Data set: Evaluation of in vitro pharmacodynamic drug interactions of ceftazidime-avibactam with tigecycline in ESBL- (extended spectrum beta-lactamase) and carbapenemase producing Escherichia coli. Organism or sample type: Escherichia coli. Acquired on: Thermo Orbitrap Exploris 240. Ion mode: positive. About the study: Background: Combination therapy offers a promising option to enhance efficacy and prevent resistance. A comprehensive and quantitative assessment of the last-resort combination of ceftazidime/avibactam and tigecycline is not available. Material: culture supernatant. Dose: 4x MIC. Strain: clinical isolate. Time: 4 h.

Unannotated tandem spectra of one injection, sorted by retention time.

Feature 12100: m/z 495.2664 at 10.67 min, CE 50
136.0874:100 164.0821:99 70.0650:95 147.0559:69 495.2644:56 175.1186:44 119.0606:35 292.7188:33 365.1093:33 297.7947:29 94.9761:29

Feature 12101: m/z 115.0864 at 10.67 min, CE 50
70.0650:100 115.0868:8

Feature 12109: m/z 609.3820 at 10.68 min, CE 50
70.0651:100 322.1872:29 288.2014:25 182.9580:19 79.9079:19

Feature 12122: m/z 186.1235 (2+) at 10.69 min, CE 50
70.0650:100 72.0807:18 175.1188:12 274.1873:11 60.0555:6 116.0707:4 158.0923:3

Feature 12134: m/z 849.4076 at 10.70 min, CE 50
454.2310:100 721.3542:98 187.1086:61 143.0816:42 357.1805:40 127.0869:37 472.4201:32 372.8858:30 160.0852:29 324.3653:28 161.0031:28 136.9962:28

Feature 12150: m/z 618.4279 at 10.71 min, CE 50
86.0964:100 70.0648:98 128.0714:60 291.8467:45 345.7214:45 425.0526:44

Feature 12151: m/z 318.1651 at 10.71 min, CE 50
86.0964:100 84.0805:38 208.0172:33 174.1651:30

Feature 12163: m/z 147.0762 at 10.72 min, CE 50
84.0805:100 44.0494:57 130.0863:16 119.0490:12

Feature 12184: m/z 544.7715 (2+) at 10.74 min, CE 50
228.4278:100 228.3960:24 120.0809:13 473.1296:12 485.2992:12 121.7167:12 259.8124:10 145.1935:10

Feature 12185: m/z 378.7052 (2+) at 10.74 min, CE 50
228.4332:100 228.4012:85 129.1033:32 231.4031:22 161.5029:22 80.9269:22 174.6548:22

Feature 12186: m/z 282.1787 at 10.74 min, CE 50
151.0831:100 282.1811:95 78.9187:84 137.1069:82 176.0674:74

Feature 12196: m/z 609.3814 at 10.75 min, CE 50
70.0650:100 322.1856:60 95.9197:34 250.2194:29

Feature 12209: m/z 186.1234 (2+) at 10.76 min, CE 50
70.0650:100 72.0807:21 175.1188:12 274.1878:10 116.0706:5 60.0555:5 228.4176:5 158.0922:4

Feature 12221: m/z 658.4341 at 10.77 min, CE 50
70.0652:100 371.2404:62 210.1275:24 169.1313:21

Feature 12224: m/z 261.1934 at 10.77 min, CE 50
84.0806:100 85.0839:62 244.1739:4 129.1022:4 56.0493:3 147.1128:3 130.1059:3

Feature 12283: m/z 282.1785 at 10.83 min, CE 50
169.0947:100 151.0844:69 282.1812:66 73.0779:52 212.1171:52 144.9581:48 51.0412:44 124.1246:43

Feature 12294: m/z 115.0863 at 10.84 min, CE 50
70.0650:100 115.0866:9 81.2587:4 58.1978:3 45.9291:3

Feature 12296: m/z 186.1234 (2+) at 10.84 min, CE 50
70.0650:100 72.0806:20 175.1186:13 274.1870:11 228.4170:6 116.0705:5 60.0556:5 158.0922:4

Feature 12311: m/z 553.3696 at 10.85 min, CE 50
70.0651:100 456.7617:48 536.9280:42 415.6693:42 88.0922:41 233.7607:41 146.1411:38 147.0910:38 341.9628:37

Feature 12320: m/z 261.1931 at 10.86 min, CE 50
84.0806:100 85.0839:59 244.1745:4 129.1021:3 56.0494:3 130.1060:3

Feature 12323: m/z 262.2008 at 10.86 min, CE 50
84.0806:100 85.0839:44 86.0876:10 56.0493:4 86.0963:4 129.1022:3

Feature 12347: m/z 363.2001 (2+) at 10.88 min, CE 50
228.4277:100 86.0602:83 228.3796:41 228.3964:39 643.9034:26 311.4410:21 104.5936:20

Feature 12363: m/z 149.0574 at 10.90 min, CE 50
85.0476:100 84.0443:29 103.0584:17 131.0533:15 57.0528:7 102.0549:5 56.0495:5

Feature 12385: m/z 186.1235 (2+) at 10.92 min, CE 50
70.0650:100 72.0806:19 228.4060:17 175.1191:13 274.1869:7 116.0711:7 228.4369:5 158.0930:4 220.4861:3 60.0558:3 53.9704:3 166.2858:3

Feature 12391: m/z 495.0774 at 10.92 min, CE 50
228.4264:100 84.0443:28 258.0325:20 102.4061:18 93.7716:16 237.6408:14 188.4320:14 97.1929:14

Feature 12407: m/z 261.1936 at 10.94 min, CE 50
84.0806:100 85.0839:61 244.1734:5 129.1021:5 56.0493:4 130.1060:3 86.0963:3

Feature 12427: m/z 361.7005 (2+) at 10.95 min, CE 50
84.0807:100 129.1023:68 187.1436:53 86.0964:46 228.4062:41 147.1129:35 228.4362:30 141.1024:29 130.0857:29 127.0862:21 625.3438:20 184.1779:18 167.5120:16

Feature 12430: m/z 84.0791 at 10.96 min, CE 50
56.0494:100 41.0385:28 84.0807:7

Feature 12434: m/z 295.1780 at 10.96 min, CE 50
84.0807:100 85.0839:48 129.1021:4 56.0494:4 120.0806:3 121.0838:3

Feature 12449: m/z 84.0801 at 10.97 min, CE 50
56.0494:100 41.0385:28 84.0807:10

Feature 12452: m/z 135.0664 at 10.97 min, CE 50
88.0577:100 135.0666:11 59.0597:6 63.9551:5 95.8951:4

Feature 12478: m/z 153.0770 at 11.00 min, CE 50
88.0577:100 106.0683:22 135.0669:10 108.0793:9

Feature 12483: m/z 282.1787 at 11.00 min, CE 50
282.1803:100 169.0951:69 151.0837:63 172.1263:29 108.0073:28 222.9904:26

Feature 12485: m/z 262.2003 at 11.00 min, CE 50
84.0807:100 85.0839:48 86.0874:10 56.0494:4 86.0962:3

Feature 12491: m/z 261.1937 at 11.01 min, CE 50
84.0807:100 85.0840:59 244.1738:5 129.1023:4 56.0494:3 148.1166:3 130.1056:3 147.1129:3

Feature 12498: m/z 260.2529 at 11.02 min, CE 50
84.0807:100 129.1021:5 147.1130:4 86.0964:3

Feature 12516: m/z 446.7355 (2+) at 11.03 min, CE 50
228.4168:100 244.1657:50 127.0868:41 625.3452:39 554.3042:33 143.0820:31 129.1028:29 147.1126:25 141.1023:25 169.0966:19 175.0897:16 155.0820:14 722.3862:13 171.0775:13 497.2820:12 226.1171:12 130.0852:12 470.9618:10 189.4015:9 104.0526:9 94.7665:8

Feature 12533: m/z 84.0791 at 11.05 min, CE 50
56.0494:100 84.0807:30 41.0385:28

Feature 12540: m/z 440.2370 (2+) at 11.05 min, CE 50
228.4043:100 127.0865:84 228.4365:51 155.0820:37 110.0713:35 612.3087:29 156.0774:24 725.3928:19 93.8425:16

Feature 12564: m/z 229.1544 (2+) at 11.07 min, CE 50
70.0650:100 229.1549:3

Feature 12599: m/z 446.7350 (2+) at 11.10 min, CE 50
244.1658:100 228.4125:96 127.0865:57 554.3063:54 625.3448:51 129.1022:38 143.0811:36 147.1127:35 141.1023:34 155.0813:34 171.0770:30 104.0525:28 130.0858:28 779.4108:27 497.2835:26 169.0973:23 130.0690:21 722.3918:20 175.0899:19 226.1191:19 116.0707:13 226.1561:13

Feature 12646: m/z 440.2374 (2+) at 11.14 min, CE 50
228.4287:100 156.0771:49 127.0867:45 228.3968:39 110.0714:32 155.0820:18 612.3148:14 121.4341:13 143.0812:12 803.2707:12 605.0139:12 482.2332:12 158.5244:12 153.0183:11 447.4538:11 335.2258:10

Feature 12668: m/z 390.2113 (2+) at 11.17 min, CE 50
228.4260:100 84.0806:72 127.0865:61 625.3387:31 155.0818:28 129.1026:25 277.1707:24 228.3951:21 85.0840:19 86.0964:19 554.3049:18 497.2838:15 141.1025:15 255.1463:14 276.1663:13 158.0920:12 486.2764:10 139.0872:10 175.1193:10 193.7939:9 585.8561:9 165.4041:8

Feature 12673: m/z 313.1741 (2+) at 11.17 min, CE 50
70.0650:100 228.4278:41 86.0964:26 400.2295:19 329.1898:13 127.0872:11 120.5631:11 71.0684:11 158.5421:10 120.7421:10 137.9073:9 84.0807:9 67.9218:8 67.9157:8 105.9091:8

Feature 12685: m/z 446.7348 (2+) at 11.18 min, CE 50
228.4237:100 127.0867:47 244.1659:44 554.3028:43 625.3409:37 147.1135:28 143.0810:27 129.1021:26 141.1028:25 171.0766:25 169.0974:20 155.0822:19 779.4108:17 497.2853:15 130.0864:13 312.1680:12 722.3970:11 104.0526:11 226.1563:11 255.1451:10 175.1197:10 361.7024:9

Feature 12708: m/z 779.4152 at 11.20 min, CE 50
779.4109:100 127.0869:58 155.0826:27 307.8602:20 389.8949:19 262.9698:18 87.8867:15

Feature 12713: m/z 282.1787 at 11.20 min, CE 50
282.1804:100 169.0948:73 151.0851:51 154.0840:41

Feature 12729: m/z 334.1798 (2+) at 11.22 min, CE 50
228.4295:100 86.0600:94 228.3975:44 127.0867:21 143.0817:20 72.0807:16 86.0968:14 400.2315:13 554.3069:11 198.5833:10 77.5644:10 70.3919:9 475.3319:9 98.8317:9 156.9172:8

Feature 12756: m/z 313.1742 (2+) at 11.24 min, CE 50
70.0650:100 228.4299:25 400.2277:18 127.0865:11 228.3973:11 329.1918:7 249.1473:7 141.1025:5 94.9282:5 86.0966:4 129.0655:4 497.2848:4 94.8903:4 158.0935:4 206.0044:4 72.6258:3 92.9751:3 128.6826:3

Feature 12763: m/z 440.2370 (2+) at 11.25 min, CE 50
228.4252:100 127.0865:18 228.3947:15 725.3936:14 143.0816:8 731.5107:6 530.4725:6 175.1189:5 98.8869:5 851.7389:5 162.7317:4

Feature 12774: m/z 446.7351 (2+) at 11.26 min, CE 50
228.4270:100 127.0869:36 554.3019:31 625.3352:30 141.1021:30 171.0764:29 143.0817:22 779.4131:21 497.2849:20 129.1025:17 155.0823:16 717.9420:15 131.8250:13 93.8234:13 188.6319:12 198.6908:12 256.1662:12 226.1198:12 169.0977:12

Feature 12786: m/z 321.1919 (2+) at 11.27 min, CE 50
70.0650:100 84.0807:94 110.0711:80 228.4202:34 120.0812:17 263.1390:13 84.0864:12 251.1494:9

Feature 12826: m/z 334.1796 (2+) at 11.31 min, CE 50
86.0599:100 228.4281:32 127.0869:21 143.0812:21 400.2291:21 554.3046:15 228.3963:11 497.2852:10 329.1949:10 155.0815:10 249.1440:8 171.0773:7 72.0806:7 116.0711:6 175.1191:6 255.1445:6 158.0924:6 140.0821:5 534.6249:5 141.1018:5 84.0809:4 218.6490:4

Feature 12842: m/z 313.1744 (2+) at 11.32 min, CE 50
70.0650:100 400.2309:14 228.4047:13 127.0867:12 228.4357:7 255.1470:7 86.0960:5 415.3847:5 329.1938:5 249.1432:5 565.3181:4 275.7654:4 120.3734:4 110.0718:4 134.6196:4 74.2497:4

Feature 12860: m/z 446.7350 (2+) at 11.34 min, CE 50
228.4118:100 625.3395:20 127.0868:20 554.3040:17 141.1028:15 155.0811:14 171.0764:13 169.0985:12 779.4286:11 129.1030:9 497.2831:8 226.1192:8 255.1448:7 423.6081:6 123.5147:6 279.9660:6 103.2481:6 97.9891:5

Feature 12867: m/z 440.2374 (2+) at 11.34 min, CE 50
228.4174:100 127.0868:35 725.3901:24 171.0770:12 143.0815:10 786.3816:5 274.3456:5 183.3855:5 110.0703:5 141.3571:5 362.1236:5 140.8776:4

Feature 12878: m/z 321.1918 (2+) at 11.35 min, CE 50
84.0807:100 70.0650:91 110.0711:72 228.4109:44 120.0805:12 263.1415:10 251.1499:8 86.0966:8 92.0709:7 443.5108:7 234.1226:7 122.7480:6 123.9901:6

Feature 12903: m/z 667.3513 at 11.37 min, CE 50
667.3461:100 86.0602:67 127.0869:53 171.0763:49 155.0812:24 640.1134:23 396.1906:20 326.7463:17

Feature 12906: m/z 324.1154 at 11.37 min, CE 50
70.0649:100 324.1168:17 110.0706:15 175.1190:12 60.0556:10 195.9901:7 209.8619:7 77.0685:7 174.8297:7

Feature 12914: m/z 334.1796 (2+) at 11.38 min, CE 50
228.4296:100 86.0598:79 228.3977:48 72.0806:23 127.0866:20 143.0817:20 497.2856:16 116.5736:9 74.1623:8 290.8494:8
